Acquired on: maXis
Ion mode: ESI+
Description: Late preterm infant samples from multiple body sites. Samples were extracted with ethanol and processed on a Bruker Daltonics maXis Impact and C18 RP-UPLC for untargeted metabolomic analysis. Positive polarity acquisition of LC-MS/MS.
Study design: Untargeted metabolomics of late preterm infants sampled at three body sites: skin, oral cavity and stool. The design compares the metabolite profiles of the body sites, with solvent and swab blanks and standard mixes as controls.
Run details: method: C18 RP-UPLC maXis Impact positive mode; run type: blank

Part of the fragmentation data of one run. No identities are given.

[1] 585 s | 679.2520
<mz>337.105 338.108 365.137 366.139</mz>
<intensity>444 89 999 244</intensity>

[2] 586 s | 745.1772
<mz>81.030 99.081 117.089 137.108 157.121 175.133 186.126 313.202 337.105 351.224 380.249 380.752 389.254 409.271 409.775 429.279 438.286 438.792 447.291 467.314 467.810 496.332 505.328 525.360 525.851 553.371 554.377 563.373 583.895 621.426 622.431 679.462 726.165 737.510 738.504 745.182</mz>
<intensity>27 42 39 29 40 65 41 30 31 33 43 37 48 71 44 32 76 47 72 110 50 85 86 49 47 26 33 40 25 43 25 60 32 60 34 999</intensity>

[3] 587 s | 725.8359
<mz>87.045 99.080 108.085 115.075 117.091 157.103 157.121 166.130 175.132 186.126 215.147 233.176 291.216 313.202 337.106 342.216 351.231 371.246 380.250 380.746 389.253 409.266 438.290 447.290 467.312 467.808 496.330 505.333 525.356 554.868 563.384 564.388 612.422 621.422 679.459 725.836</mz>
<intensity>84 38 61 45 165 46 51 41 142 38 37 57 34 42 26 36 26 33 55 40 59 87 113 102 84 37 70 53 43 29 58 26 35 69 71 999</intensity>

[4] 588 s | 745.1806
<mz>99.080 108.085 117.090 175.134 184.074 233.178 342.226 351.228 371.246 380.245 389.252 409.264 437.281 438.287 438.789 445.287 447.289 467.308 467.819 496.338 496.839 503.321 505.333 525.351 525.849 554.381 563.374 583.396 583.893 612.427 621.423 677.438 679.457 680.466 737.506 745.181</mz>
<intensity>35 47 92 64 30 36 33 35 44 64 66 74 23 63 63 25 68 89 36 53 42 30 50 82 37 34 54 36 26 57 48 32 76 32 62 999</intensity>

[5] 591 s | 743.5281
<mz>99.082 115.075 117.091 157.125 175.134 186.124 233.174 342.222 351.220 371.245 380.249 380.748 389.250 409.267 409.770 438.290 438.788 447.293 448.300 467.314 467.806 496.330 496.832 505.334 506.338 525.350 554.376 554.867 563.378 583.401 612.417 621.415 679.461 680.465 737.499 738.511</mz>
<intensity>198 309 676 432 321 409 318 207 236 218 426 239 398 719 335 460 278 523 207 470 283 999 292 372 199 451 236 275 669 255 267 375 548 275 767 202</intensity>

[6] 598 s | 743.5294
<mz>115.076 117.091 157.105 157.123 175.134 186.125 215.145 233.174 313.199 331.211 351.218 380.244 380.750 389.249 409.268 409.766 438.288 438.796 447.292 448.294 467.307 467.808 487.324 496.329 496.829 505.332 506.336 525.350 525.859 554.370 563.379 583.390 621.420 679.462 680.463 737.500</mz>
<intensity>304 820 479 532 567 287 257 384 290 220 263 512 455 632 700 497 593 372 728 210 824 363 349 999 421 702 289 590 472 459 798 324 616 779 330 599</intensity>

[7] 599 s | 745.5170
<mz>117.091 157.103 157.122 175.134 186.124 233.175 351.226 371.242 380.246 389.250 409.268 409.769 410.270 438.285 438.793 447.293 466.298 467.310 467.815 496.333 496.833 505.335 525.354 525.854 554.375 554.873 563.376 583.393 583.901 621.420 622.421 679.461 680.464 737.499 738.505 745.514</mz>
<intensity>116 41 42 67 88 38 48 53 129 85 126 69 43 135 81 127 32 113 51 141 70 108 104 66 60 45 66 79 34 94 41 90 43 73 43 999</intensity>

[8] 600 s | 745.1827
<mz>87.045 99.080 115.075 117.091 157.123 175.133 186.124 215.145 233.174 331.209 351.223 380.247 389.250 409.267 409.768 438.289 438.792 447.295 467.311 467.809 496.331 496.834 505.333 525.351 525.850 554.373 554.880 563.380 583.395 583.896 621.419 679.454 680.475 737.500 738.512 745.180</mz>
<intensity>25 25 29 68 35 53 48 25 30 28 24 57 50 73 35 82 45 74 86 47 92 38 57 54 27 51 25 62 35 23 55 60 20 73 25 999</intensity>

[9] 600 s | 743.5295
<mz>87.045 99.081 115.074 117.091 157.121 175.135 186.124 215.143 233.177 247.830 331.213 351.225 371.245 380.247 380.745 389.251 409.266 410.272 438.289 438.791 447.296 467.310 467.814 496.333 496.838 505.333 525.349 525.849 554.372 554.871 563.375 583.398 621.419 679.459 737.506 738.503</mz>
<intensity>207 207 256 999 272 571 299 310 354 211 268 299 225 536 212 595 672 238 855 401 835 463 507 612 397 484 480 399 400 360 516 254 752 493 635 381</intensity>

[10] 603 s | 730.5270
<mz>79.065 81.032 87.044 99.080 101.097 108.086 115.075 117.091 118.094 137.107 157.123 166.128 175.134 184.072 186.124 195.154 233.175 251.184 255.158 291.216 309.228 313.201 331.208 371.242 389.252 429.286 447.294 448.292 487.327 505.336 506.333 563.381 621.418 622.419 661.454 679.459</mz>
<intensity>86 159 341 305 124 779 468 999 76 361 502 499 799 114 209 97 551 65 124 134 68 161 138 99 208 118 305 91 82 297 78 276 316 131 71 267</intensity>

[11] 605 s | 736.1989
<mz>81.031 99.081 108.086 115.076 117.091 157.104 157.122 175.133 184.074 186.125 215.147 233.175 313.202 351.230 380.248 380.751 389.253 409.268 409.772 438.290 438.793 439.291 447.293 467.310 467.811 496.331 496.835 505.335 525.355 525.854 554.375 554.875 563.376 583.394 621.417 679.459</mz>
<intensity>202 272 295 240 927 325 321 634 219 263 192 477 230 259 522 250 659 820 336 956 353 198 798 999 502 666 340 605 676 277 483 208 402 290 387 384</intensity>

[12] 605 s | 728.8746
<mz>79.065 81.031 87.043 99.080 101.095 108.086 115.075 117.091 137.107 157.122 159.140 166.128 175.132 186.124 195.149 206.137 233.175 291.215 313.201 331.209 371.242 389.249 429.287 447.295 487.324 505.336 506.338 563.380 621.424 622.415 679.463 680.448 725.508 725.828 726.171 726.498</mz>
<intensity>93 271 286 281 145 999 462 950 462 533 95 547 800 244 208 91 485 150 109 99 120 158 93 283 103 250 108 194 147 100 242 117 163 196 121 91</intensity>

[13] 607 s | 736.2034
<mz>99.081 115.076 117.091 157.104 157.122 175.134 186.126 233.175 273.187 313.200 331.211 342.222 351.223 371.240 380.249 389.254 409.266 409.766 438.290 438.789 447.293 448.296 467.311 467.812 496.330 496.834 505.333 506.339 525.352 525.852 554.374 554.877 563.373 583.391 621.421 679.465</mz>
<intensity>207 340 968 250 239 710 390 370 166 273 256 198 286 161 432 440 539 324 999 349 752 185 720 276 782 312 473 243 407 330 284 158 342 257 423 373</intensity>

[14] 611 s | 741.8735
<mz>87.044 99.080 115.076 117.091 175.133 186.124 233.175 313.198 331.211 351.228 380.250 389.250 409.267 409.769 438.290 438.790 447.292 448.298 467.309 467.810 468.311 496.329 496.830 497.336 505.334 525.352 525.851 526.358 554.371 554.874 563.377 583.396 583.896 621.413 679.458 737.501</mz>
<intensity>351 306 318 815 793 471 376 269 281 304 664 650 585 378 999 540 734 250 973 415 260 721 501 289 829 547 345 289 279 348 537 337 376 550 479 612</intensity>

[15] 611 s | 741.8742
<mz>99.081 117.091 157.105 157.122 175.134 186.125 233.174 331.209 351.227 371.241 380.246 389.252 409.266 409.771 429.282 438.291 438.792 447.293 467.311 467.811 496.334 496.833 505.336 525.353 525.855 554.372 554.876 563.376 583.393 583.896 612.415 621.419 679.461 680.463 737.503 738.507</mz>
<intensity>311 650 303 301 773 298 370 255 443 263 661 683 633 430 257 999 655 887 988 691 869 482 533 650 539 490 385 551 323 294 300 663 671 270 559 327</intensity>

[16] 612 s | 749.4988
<mz>87.044 99.080 115.074 117.091 157.123 174.071 175.133 232.114 233.172 247.050 305.090 307.104 447.296 505.334 563.379 655.363 679.463 737.494 738.505 745.177 745.207 745.517 745.851 746.183 746.522 746.857</mz>
<intensity>42 61 79 106 49 54 133 44 57 53 40 45 42 68 61 48 74 87 40 43 48 304 999 450 164 56</intensity>

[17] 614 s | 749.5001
<mz>99.080 108.087 117.091 157.124 175.133 203.087 209.033 232.115 233.176 261.136 365.150 423.194 447.296 481.232 563.374 621.416 679.464 737.504 745.180 745.517 745.847 746.184 746.520 749.497</mz>
<intensity>69 73 133 43 68 44 51 49 60 52 43 47 49 44 80 78 77 89 64 301 999 574 241 55</intensity>

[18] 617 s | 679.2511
<mz>337.106 338.109 365.137 366.140 367.143</mz>
<intensity>467 87 999 227 40</intensity>

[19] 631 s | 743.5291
<mz>115.076 117.091 137.106 155.080 157.104 157.121 175.133 203.094 215.148 232.115 249.063 291.215 313.200 351.230 389.257 409.262 409.769 438.292 447.292 448.293 496.328 496.835 505.330 506.337 525.350 554.375 563.382 564.376 621.419 679.463 680.454 737.507</mz>
<intensity>377 999 221 176 316 291 485 140 137 216 165 181 217 228 174 386 250 302 430 149 467 208 226 151 329 185 289 147 291 349 169 253</intensity>

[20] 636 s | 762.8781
<mz>99.081 108.086 115.075 117.091 155.078 157.122 174.075 175.132 186.125 232.114 233.111 233.176 261.133 331.224 351.225 380.247 389.251 409.268 409.767 438.291 438.790 447.289 467.306 467.817 495.323 496.334 496.835 497.341 505.331 525.352 554.379 563.376 622.418 641.435 679.462 737.505</mz>
<intensity>210 398 220 999 295 293 285 499 385 344 331 385 216 229 218 398 265 415 325 503 569 693 539 340 327 276 451 229 659 331 220 419 220 349 321 428</intensity>

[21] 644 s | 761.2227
<mz>99.079 115.074 117.091 155.080 157.105 175.133 186.125 197.116 203.094 232.114 233.174 261.137 313.198 380.246 389.253 409.268 409.764 438.293 447.293 448.293 467.307 467.817 496.330 496.832 505.336 506.342 525.350 525.852 554.374 554.875 563.374 583.389 612.918 621.415 679.456 737.499</mz>
<intensity>247 293 999 401 563 681 326 235 270 242 648 290 258 425 413 519 344 706 698 265 788 401 611 461 788 390 659 349 441 476 275 357 336 449 461 563</intensity>

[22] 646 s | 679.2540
<mz>337.107 338.104 365.137 366.139</mz>
<intensity>499 84 999 235</intensity>

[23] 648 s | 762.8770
<mz>87.043 99.080 115.074 117.091 155.079 157.105 157.122 174.072 175.133 186.124 215.147 232.115 233.110 233.174 244.170 302.209 371.238 380.248 389.253 409.268 438.288 447.292 467.311 467.814 496.329 496.827 505.334 525.350 554.370 563.374 612.413 621.424 679.459 680.466 737.500 738.523</mz>
<intensity>306 447 285 911 331 605 579 279 999 443 306 758 280 683 309 268 349 790 714 930 984 660 673 356 623 413 765 397 515 558 288 772 755 319 838 334</intensity>

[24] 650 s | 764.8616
<mz>81.031 99.081 117.092 157.122 175.132 186.124 233.174 351.222 371.241 380.248 380.747 389.252 409.269 409.771 438.291 438.794 447.293 467.307 467.813 481.234 496.331 496.830 505.339 506.343 525.353 554.377 554.880 563.375 583.395 583.899 621.417 679.461 680.459 737.505 738.501 764.864</mz>
<intensity>77 72 238 123 121 95 137 100 88 115 82 142 258 106 238 91 170 213 158 76 211 110 175 66 94 90 70 131 76 96 138 176 95 172 91 999</intensity>

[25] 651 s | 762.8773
<mz>99.080 108.086 115.076 117.091 155.079 157.107 157.125 174.073 175.133 186.124 203.094 232.114 233.176 261.135 290.158 313.196 380.249 389.252 409.270 438.291 438.790 447.293 467.309 467.814 496.329 496.837 505.336 525.352 525.852 554.371 563.386 583.390 621.419 679.454 737.500 738.501</mz>
<intensity>362 396 453 999 378 397 359 320 635 476 323 470 549 314 361 340 370 643 800 770 465 749 779 562 844 309 611 641 380 440 444 303 524 659 670 378</intensity>

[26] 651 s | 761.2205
<mz>99.080 117.090 118.095 157.123 175.134 186.125 215.145 232.114 233.174 244.165 313.197 351.229 371.239 380.248 389.251 409.272 409.772 438.289 438.794 447.289 467.313 467.814 496.330 496.836 505.334 525.351 525.853 554.378 554.873 563.372 583.401 621.413 641.941 679.461 737.501 738.507</mz>
<intensity>436 726 226 363 674 443 248 334 654 324 241 277 261 547 315 709 269 816 543 566 562 436 420 646 861 718 228 361 327 560 273 529 266 566 999 264</intensity>

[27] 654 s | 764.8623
<mz>87.045 99.078 117.091 157.123 174.071 175.134 186.125 193.776 232.112 261.137 342.216 351.225 380.251 389.253 400.265 409.273 409.771 438.288 438.790 447.288 467.309 467.810 496.329 496.834 505.335 525.347 554.375 563.376 583.899 612.412 621.421 679.462 680.458 737.505 738.501 764.866</mz>
<intensity>89 82 207 82 160 119 103 77 101 77 82 95 146 98 83 199 126 271 92 269 209 125 226 120 157 152 99 196 94 85 123 207 87 215 78 999</intensity>

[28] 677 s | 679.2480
<mz>337.105 338.110 365.136 366.142 367.144</mz>
<intensity>448 72 999 174 47</intensity>

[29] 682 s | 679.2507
<mz>337.105 338.107 365.138 366.139</mz>
<intensity>532 76 999 257</intensity>

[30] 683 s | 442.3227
<mz>115.964 179.068 259.036 315.089 343.168 352.680 353.173 389.174</mz>
<intensity>524 559 576 524 291 337 295 999</intensity>

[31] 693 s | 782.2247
<mz>99.082 117.091 157.108 157.122 175.134 186.126 203.092 232.117 233.173 342.214 351.224 380.250 400.263 409.266 438.293 447.294 467.311 467.807 496.331 505.330 525.340 525.856 554.371 563.383 612.405 621.418 679.453 737.501 738.511</mz>
<intensity>369 949 519 473 999 669 334 522 469 427 377 473 411 972 542 853 665 323 511 430 534 611 377 534 296 307 496 768 342</intensity>

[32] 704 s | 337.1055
<mz>335.183 337.106</mz>
<intensity>219 999</intensity>

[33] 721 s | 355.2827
<mz>355.284</mz>
<intensity>999</intensity>

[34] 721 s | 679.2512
<mz>337.104 338.108 365.137 366.138</mz>
<intensity>452 110 999 164</intensity>

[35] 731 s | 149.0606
<mz>64.928 80.050 83.064 91.055 92.050 93.047 94.064 95.050 95.065 105.043 106.063 107.074 108.069 109.076 110.081 121.075 122.095 123.090 123.964 132.069 133.074 133.962 135.098 136.101 147.092</mz>
<intensity>805 86 98 90 103 128 107 87 87 274 157 617 181 599 309 107 232 95 999 128 259 168 156 174 248</intensity>
